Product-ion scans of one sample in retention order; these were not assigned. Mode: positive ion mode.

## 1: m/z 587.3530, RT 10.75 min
[575.269,305];[570.517,225];[556.698,176];[506.259,999];[503.205,139];[407.751,234];[407.252,185];[399.254,166];[386.148,142];[356.347,166];[309.261,200];[308.258,833];[239.238,216];[83.081,160]

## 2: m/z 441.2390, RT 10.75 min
[441.235,101];[401.197,97];[390.771,93];[305.298,77];[294.191,83];[274.086,155];[273.082,999];[272.083,63];[268.316,80];[240.278,80];[147.048,102];[124.051,235];[102.092,65];[55.046,62]

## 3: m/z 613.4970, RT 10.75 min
[595.529,41];[385.192,49];[365.313,48];[356.300,80];[355.300,307];[355.288,205];[352.301,42];[351.301,84];[339.270,43];[338.292,94];[338.276,171];[337.284,999];[319.273,48];[115.087,699]

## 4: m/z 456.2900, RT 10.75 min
[415.387,356];[411.300,242];[402.343,210];[375.176,210];[359.237,210];[351.299,226];[333.272,242];[275.107,999];[271.157,218];[261.213,396];[215.140,250];[190.979,210];[137.101,566];[117.086,356]

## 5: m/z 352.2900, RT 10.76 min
[217.205,158];[141.138,179];[137.131,195];[135.081,219];[133.102,219];[123.119,373];[121.099,280];[119.084,150];[109.109,128];[109.101,333];[95.084,999];[82.078,203];[81.070,706];[67.053,185]

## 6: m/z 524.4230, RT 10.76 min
[361.329,154];[360.326,999];[255.285,52];[254.285,602]

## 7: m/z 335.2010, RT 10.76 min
[303.152,529];[285.254,355];[271.126,373];[177.016,363];[157.090,504];[135.121,999];[135.115,876];[132.090,397];[121.101,526];[109.102,355];[95.084,355];[82.073,652];[67.060,933];[65.044,363]

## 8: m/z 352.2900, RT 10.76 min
[311.238,203];[191.188,256];[133.102,227];[123.117,453];[121.111,221];[121.100,317];[119.093,243];[109.101,677];[107.087,270];[95.088,999];[82.077,248];[81.069,816];[67.057,229];[56.063,247]

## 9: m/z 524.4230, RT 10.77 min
[504.665,72];[361.366,67];[361.329,346];[360.374,67];[360.346,190];[360.325,999];[255.286,88];[254.284,684];[237.092,47]

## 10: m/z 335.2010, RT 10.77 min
[285.257,788];[272.147,921];[245.233,566];[236.156,999];[209.138,433];[179.184,544];[155.152,433];[136.120,455];[119.085,988];[107.089,685];[95.084,928];[93.072,566];[81.065,511];[55.058,455]

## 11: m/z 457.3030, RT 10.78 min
[393.310,194];[371.198,163];[351.163,163];[313.232,163];[299.182,467];[294.321,999];[281.160,273];[275.105,155];[168.087,160];[163.155,186];[135.047,239];[131.084,149];[121.099,149];[109.072,250]

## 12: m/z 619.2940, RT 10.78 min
[579.252,999];[559.400,604];[542.305,900];[418.661,604];[413.198,765];[392.443,740];[381.203,728];[346.791,864]

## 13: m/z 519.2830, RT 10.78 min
[502.325,152];[479.387,258];[479.189,123];[477.315,223];[476.325,265];[475.320,181];[438.189,505];[438.158,999];[398.142,129];[349.200,113];[228.163,139];[218.134,158];[173.125,123];[105.073,187]

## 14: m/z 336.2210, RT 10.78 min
[296.260,389];[291.216,532];[279.092,571];[271.148,428];[253.079,389];[251.094,649];[241.030,415];[239.108,597];[220.182,376];[214.096,999];[192.085,350];[189.166,817];[147.100,778];[139.040,376]

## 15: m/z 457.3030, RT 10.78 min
[457.310,999];[439.321,224];[429.335,129];[413.323,127];[412.345,267];[294.320,572];[163.151,226];[147.125,217];[137.133,127];[135.118,224];[135.049,205];[135.042,229];[127.040,118];[109.105,118]

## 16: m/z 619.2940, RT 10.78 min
[499.369,521];[349.184,999];[175.140,529];[116.104,521]

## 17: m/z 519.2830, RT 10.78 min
[479.249,66];[468.285,62];[456.195,69];[438.164,999];[397.159,102];[397.138,194];[397.122,227];[380.234,64];[359.232,72];[353.072,61];[275.270,61];[261.127,66];[260.124,64];[147.082,76]

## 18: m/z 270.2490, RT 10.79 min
[227.148,81];[227.083,208];[201.207,161];[200.207,999];[200.197,820];[185.118,156];[147.131,78];[146.043,130];[144.090,88];[133.070,136];[105.076,86];[103.062,81];[88.081,76];[57.073,79]

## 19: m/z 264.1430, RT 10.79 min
[249.168,218];[249.148,206];[236.142,220];[235.137,466];[234.128,500];[222.134,700];[222.124,705];[221.124,421];[220.113,237];[208.121,863];[208.111,999];[207.111,314];[194.097,516];[141.161,251]

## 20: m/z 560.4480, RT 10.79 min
[520.312,658];[519.306,999];[503.393,111];[478.159,58];[426.207,58];[400.405,77];[399.370,61];[398.380,129];[398.367,76];[397.367,151];[396.366,300];[396.352,148];[395.373,72];[331.260,57]

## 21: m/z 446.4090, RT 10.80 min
[405.219,47];[364.235,43];[349.238,48];[283.320,120];[282.316,999]

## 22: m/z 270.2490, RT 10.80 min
[255.118,72];[255.108,72];[254.203,81];[241.095,87];[202.148,98];[201.209,77];[200.202,999];[184.109,237];[171.105,82];[158.153,96];[155.088,81];[123.086,98];[116.107,72];[102.090,154]

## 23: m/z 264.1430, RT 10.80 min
[264.144,187];[249.158,209];[249.146,229];[249.064,129];[248.122,147];[236.146,120];[234.136,159];[222.128,483];[221.119,146];[208.113,999];[207.107,241];[195.100,125];[194.090,161];[180.085,123]

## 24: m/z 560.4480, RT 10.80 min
[520.323,96];[520.306,112];[519.305,999];[506.342,87];[475.267,57];[399.371,61];[398.370,63];[397.376,140];[397.358,125];[396.360,320];[395.375,44];[359.274,86];[350.750,57];[252.214,43]

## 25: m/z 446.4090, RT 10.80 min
[446.407,41];[406.229,43];[406.212,53];[283.328,139];[283.313,139];[282.316,999];[215.042,44];[206.185,46];[137.064,43];[115.078,42]

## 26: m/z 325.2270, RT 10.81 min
[308.160,999];[294.146,346];[285.102,811];[284.209,316];[268.187,383];[234.226,774];[224.071,316];[177.163,346];[137.130,368];[137.119,443];[135.124,447];[123.121,856];[109.101,331];[95.084,353]

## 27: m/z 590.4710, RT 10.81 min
[531.388,47];[517.419,178];[517.389,51];[464.460,46];[427.382,236];[426.392,273];[426.372,999];[392.430,183];[273.117,59];[260.120,53];[253.213,69];[236.947,44];[149.095,177]

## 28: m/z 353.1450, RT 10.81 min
[313.259,574];[311.262,217];[293.108,122];[271.100,662];[252.881,213];[252.119,190];[204.988,198];[189.024,486];[189.016,999];[151.081,148];[145.021,114];[131.088,114];[109.106,156];[95.084,198]

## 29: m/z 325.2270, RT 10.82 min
[325.231,602];[310.173,960];[308.233,663];[285.113,591];[261.219,593];[239.076,485];[234.230,722];[232.221,999];[179.192,910];[165.165,554];[107.088,465];[97.102,950];[95.087,554];[69.073,495]

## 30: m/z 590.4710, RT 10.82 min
[572.363,81];[518.421,50];[518.404,92];[517.406,240];[501.283,50];[464.437,49];[427.386,60];[427.368,67];[426.374,999];[392.425,46];[288.257,53];[149.101,165];[149.094,146];[131.084,46]

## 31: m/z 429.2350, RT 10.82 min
[429.233,215];[389.196,999];[388.222,710];[356.329,155];[334.241,221];[330.163,185];[313.292,209];[290.073,191];[282.112,173];[238.104,745];[230.166,262];[221.139,167];[205.117,149];[184.126,364]

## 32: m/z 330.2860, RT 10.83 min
[330.286,255];[313.086,46];[302.133,50];[289.278,114];[249.174,81];[246.218,106];[244.125,65];[243.121,62];[232.206,43];[188.146,56];[161.134,46];[160.082,62];[149.025,999];[119.095,66]

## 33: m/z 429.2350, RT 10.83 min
[389.341,385];[389.201,999];[388.182,441];[305.185,710];[302.143,349];[266.208,373];[239.168,397];[219.107,373];[181.091,361];[166.091,518];[165.165,289];[163.153,506];[155.086,325];[105.064,337]

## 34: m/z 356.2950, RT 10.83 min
[324.181,725];[316.275,822];[315.249,419];[315.191,532];[301.170,644];[275.235,467];[274.191,435];[240.096,483];[200.063,435];[188.081,644];[177.152,483];[139.073,435];[137.030,532];[79.055,999]

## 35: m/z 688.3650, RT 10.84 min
[683.293,377];[680.961,551];[671.148,500];[551.321,418];[525.458,877];[524.436,532];[436.772,999];[406.105,571];[385.185,387];[309.189,367];[309.080,387];[287.150,408];[282.230,612];[256.240,428]

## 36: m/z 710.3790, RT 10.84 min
[710.390,999];[694.391,6];[693.426,8];[674.188,7];[579.818,5];[449.142,10];[278.069,6];[253.167,15];[238.094,10];[133.085,6];[89.059,7]

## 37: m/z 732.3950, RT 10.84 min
[732.404,999];[723.888,7];[718.596,8];[706.066,7];[691.426,10];[686.452,11];[651.393,18];[574.259,7];[570.288,6];[543.119,6];[538.231,12];[507.261,18];[404.162,15];[362.121,7]

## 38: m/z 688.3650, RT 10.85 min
[684.769,471];[683.392,459];[525.482,482];[451.216,677];[450.293,999];[298.956,505]

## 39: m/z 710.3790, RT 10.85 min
[625.286,402];[581.956,710];[411.222,381];[361.200,999];[248.159,515];[177.113,772];[91.053,412]

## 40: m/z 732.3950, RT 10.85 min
[732.404,999];[715.904,10];[663.196,9];[650.385,9];[612.398,14];[609.322,19];[466.316,15];[455.965,18];[387.193,11];[384.063,9];[221.135,11];[155.106,31];[140.088,14];[115.084,10]

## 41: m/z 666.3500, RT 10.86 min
[614.343,606];[141.112,999];[105.071,723]

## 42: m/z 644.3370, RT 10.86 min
[644.763,5];[644.544,6];[644.417,6];[644.352,999];[644.302,6]

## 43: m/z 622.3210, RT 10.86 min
[332.749,999];[105.072,702];[105.066,801]

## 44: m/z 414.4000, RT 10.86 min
[397.425,214];[397.407,74];[396.419,999];[378.418,102];[373.234,74];[367.420,100];[366.414,284];[355.308,114];[295.232,96];[201.160,96];[189.018,83];[149.105,79];[109.102,150];[95.081,89]

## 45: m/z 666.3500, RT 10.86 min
[523.602,999];[500.716,637];[105.069,534]

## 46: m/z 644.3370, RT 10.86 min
[317.170,912];[105.070,999]

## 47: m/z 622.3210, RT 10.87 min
[481.390,999];[225.140,578];[105.077,740]

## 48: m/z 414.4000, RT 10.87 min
[397.431,241];[397.302,221];[396.420,999];[373.229,167];[373.160,236];[367.416,113];[315.126,113];[235.189,116];[195.142,199];[177.127,135];[161.134,209];[159.117,180];[149.126,173];[60.045,130]

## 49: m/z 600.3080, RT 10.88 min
[579.354,843];[548.795,851];[548.296,781];[412.016,782];[403.333,738];[331.190,999];[105.072,791]

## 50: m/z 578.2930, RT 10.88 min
[578.755,7];[578.708,8];[578.687,8];[578.380,13];[578.312,999];[578.025,6]

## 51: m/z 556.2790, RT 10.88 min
[504.275,593];[419.400,492];[408.270,500];[385.179,500];[339.186,999]

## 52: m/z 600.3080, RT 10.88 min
[600.445,7];[600.403,8];[600.325,999]

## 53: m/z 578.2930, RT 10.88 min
[105.072,999]

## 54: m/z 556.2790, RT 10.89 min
[504.774,999];[504.275,537];[385.181,494];[271.154,858];[243.125,539];[206.045,653];[199.178,478]

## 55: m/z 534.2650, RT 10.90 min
[493.267,49];[482.273,61];[475.307,52];[474.281,67];[460.303,71];[429.224,60];[428.209,79];[385.172,78];[370.356,51];[352.358,999];[348.130,65];[250.109,52];[203.951,59];[93.070,59]

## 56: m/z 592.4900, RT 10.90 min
[592.498,64];[520.426,62];[519.424,321];[429.393,168];[428.390,999];[149.098,254];[131.083,66]

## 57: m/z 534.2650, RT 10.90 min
[493.291,201];[491.267,102];[482.253,167];[462.122,170];[416.050,133];[390.886,207];[375.829,287];[370.349,164];[352.360,999];[352.342,196];[278.185,111];[212.969,96];[130.060,127];[126.064,96]

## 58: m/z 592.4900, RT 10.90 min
[520.425,47];[519.417,244];[513.318,51];[429.393,323];[429.191,53];[428.388,999];[149.097,193];[121.104,82]

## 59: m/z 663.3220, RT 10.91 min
[385.178,999];[323.834,831];[166.088,946];[106.070,767];[105.074,755]

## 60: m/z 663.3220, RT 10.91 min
[470.292,999]

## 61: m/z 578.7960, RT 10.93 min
[532.280,608];[517.475,405];[514.326,392];[497.133,405];[465.294,473];[413.405,405];[397.195,662];[353.675,513];[309.160,621];[301.095,972];[263.156,540];[232.179,999];[134.064,473];[132.092,486]

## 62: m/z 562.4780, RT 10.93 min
[399.381,249];[398.378,999]

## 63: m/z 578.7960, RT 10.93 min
[563.332,999];[559.662,370];[555.656,543];[533.256,407];[527.307,506];[447.274,370];[445.882,407];[416.391,925];[377.220,604];[361.194,888];[354.336,382];[239.063,370];[175.154,394];[112.055,345]

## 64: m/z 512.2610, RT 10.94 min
[349.370,162];[348.363,999];[266.285,46]

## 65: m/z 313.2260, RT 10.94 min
[286.196,395];[215.103,359];[190.136,463];[165.167,337];[162.116,790];[137.132,689];[135.114,495];[123.114,321];[111.130,718];[109.102,999];[109.095,518];[95.084,699];[85.105,357];[81.071,488]

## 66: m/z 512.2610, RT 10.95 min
[349.370,202];[348.363,999]

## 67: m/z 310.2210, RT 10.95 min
[294.141,405];[292.225,443];[292.213,792];[292.200,999];[281.135,669];[239.097,792];[236.155,405];[225.153,575];[211.056,528];[160.087,547];[129.076,434];[109.108,419];[109.103,719];[93.072,736]

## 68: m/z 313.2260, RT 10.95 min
[313.229,304];[299.166,274];[284.244,384];[272.163,308];[179.189,293];[159.119,255];[158.107,408];[123.118,256];[109.109,555];[109.103,929];[97.101,360];[95.086,999];[93.070,274];[81.072,572]

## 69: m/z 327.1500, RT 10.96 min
[311.178,327];[310.186,504];[310.170,999];[299.269,96];[267.122,101];[253.103,146];[239.088,337];[226.080,522];[225.074,569];[212.066,390];[211.059,716];[198.053,148];[169.113,118];[151.160,108]

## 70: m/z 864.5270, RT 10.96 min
[864.525,999];[848.514,155];[848.481,143];[847.498,434];[743.433,545];[655.373,132];[552.334,156];[478.291,174];[371.210,156];[353.209,135];[297.184,116];[221.141,135];[177.119,239];[133.093,197]

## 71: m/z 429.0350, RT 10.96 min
[389.303,299];[389.219,936];[389.203,516];[388.183,999];[387.245,535];[357.173,299];[329.314,484];[319.190,299];[317.143,649];[317.125,453];[301.141,731];[265.115,391];[191.114,391];[169.118,381]

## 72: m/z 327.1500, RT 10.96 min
[311.182,466];[310.193,185];[310.175,999];[295.143,100];[281.132,243];[268.988,157];[267.126,235];[253.114,252];[240.098,217];[239.088,302];[226.081,320];[225.074,759];[212.066,163];[211.060,414]

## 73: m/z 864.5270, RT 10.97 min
[848.510,390];[744.436,552];[743.476,447];[640.372,428];[639.415,457];[612.224,495];[589.424,466];[329.197,999];[329.176,409];[309.205,324];[177.110,986];[175.107,409];[133.089,819];[133.082,330]

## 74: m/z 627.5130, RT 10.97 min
[609.532,50];[609.512,100];[387.333,68];[384.336,64];[383.324,126];[370.321,86];[369.313,404];[366.321,99];[365.329,85];[365.315,362];[352.311,69];[352.292,218];[351.302,999];[115.087,949]

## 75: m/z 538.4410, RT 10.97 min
[375.351,238];[374.383,112];[374.342,999];[269.308,107];[269.298,43];[268.300,463]

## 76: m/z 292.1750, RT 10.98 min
[292.171,506];[251.161,235];[250.156,310];[249.154,999];[249.144,355];[244.026,182];[236.145,275];[235.180,182];[235.135,414];[221.115,239];[168.910,157];[153.823,189];[121.094,239];[91.054,339]

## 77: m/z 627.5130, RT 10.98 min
[609.524,77];[384.328,66];[383.329,360];[370.314,94];[369.313,409];[366.328,59];[366.314,154];[365.331,125];[365.315,577];[352.304,238];[351.301,821];[347.311,73];[333.294,107];[115.088,999]

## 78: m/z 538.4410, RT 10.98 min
[375.344,221];[374.391,59];[374.378,171];[374.342,999];[268.299,447]

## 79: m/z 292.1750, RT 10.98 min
[292.176,493];[263.164,723];[263.079,335];[250.154,803];[249.162,455];[249.145,718];[248.144,322];[236.138,999];[235.140,648];[233.127,472];[207.119,338];[193.099,356];[185.990,328];[95.092,335]

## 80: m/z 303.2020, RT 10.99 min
[258.237,246];[257.228,752];[215.184,193];[202.174,179];[201.164,999];[173.133,228];[159.112,203];[147.123,349];[147.115,232];[145.102,359];[133.099,370];[131.087,191];[109.101,192];[81.072,186]

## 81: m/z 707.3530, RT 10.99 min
[707.362,999];[672.352,8];[631.303,7];[616.771,10];[556.357,11];[544.499,9];[531.245,7];[519.709,7];[515.504,6];[492.894,14];[482.329,10];[463.175,10];[408.283,10];[338.906,8]

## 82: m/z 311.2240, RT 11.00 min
[294.220,502];[283.139,108];[270.286,429];[230.156,100];[226.151,126];[225.080,132];[214.139,124];[199.136,151];[161.099,999];[148.079,116];[135.049,122];[81.070,93];[79.057,130];[77.043,126]

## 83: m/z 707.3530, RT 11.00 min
[707.360,999];[697.363,10];[667.257,8];[632.149,13];[626.375,19];[623.450,10];[587.410,13];[578.717,14];[571.284,9];[546.304,12];[356.706,9];[306.895,10];[141.039,11];[135.080,8]

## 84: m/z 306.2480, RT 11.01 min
[293.218,999];[292.116,406];[290.185,483];[265.188,461];[265.152,483];[263.164,362];[249.145,472];[243.180,472];[237.148,439];[222.123,483];[221.103,966];[211.140,494];[196.118,461];[81.069,450]

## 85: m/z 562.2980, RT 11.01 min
[399.401,60];[399.383,111];[398.378,999];[322.268,44];[273.180,42];[273.167,41];[149.029,41]

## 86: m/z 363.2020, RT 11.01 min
[363.201,245];[346.293,193];[346.183,721];[346.171,212];[345.169,313];[323.255,235];[323.241,999];[323.225,250];[321.179,193];[303.167,247];[302.124,193];[204.087,193];[191.115,386];[105.070,235]

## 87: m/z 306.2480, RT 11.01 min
[292.198,813];[277.188,999];[266.166,643];[263.169,846];[236.143,660];[222.180,778];[211.190,813];[210.132,948];[209.138,948];[204.184,694];[161.138,728];[135.117,660];[121.101,682];[95.084,813]

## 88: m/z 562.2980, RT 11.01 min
[439.809,43];[399.390,151];[399.374,153];[398.374,999];[383.253,42];[327.262,74]

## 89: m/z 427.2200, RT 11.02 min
[387.225,56];[387.174,84];[386.202,76];[386.180,348];[316.122,176];[315.137,119];[315.120,939];[302.145,128];[301.144,696];[189.018,314];[171.002,75];[168.111,88];[168.104,56];[167.104,999]

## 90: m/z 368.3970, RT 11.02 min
[362.235,319];[328.227,385];[328.077,377];[327.137,287];[322.211,319];[311.193,254];[277.210,262];[267.903,270];[239.195,999];[223.139,319];[199.070,264];[186.969,508];[165.055,352];[109.102,360]

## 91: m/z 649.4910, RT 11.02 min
[631.500,114];[609.394,170];[603.350,122];[553.396,96];[535.432,999];[534.796,109];[507.384,143];[405.214,88];[391.296,126];[391.280,162];[390.164,98];[223.079,88];[195.079,93];[137.070,652]

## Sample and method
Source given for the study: cover crops
Preparation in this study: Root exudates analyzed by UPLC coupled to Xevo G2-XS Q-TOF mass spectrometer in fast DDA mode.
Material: root exudate
Title: CoverCrop RootExudates LCMS/MS DDA
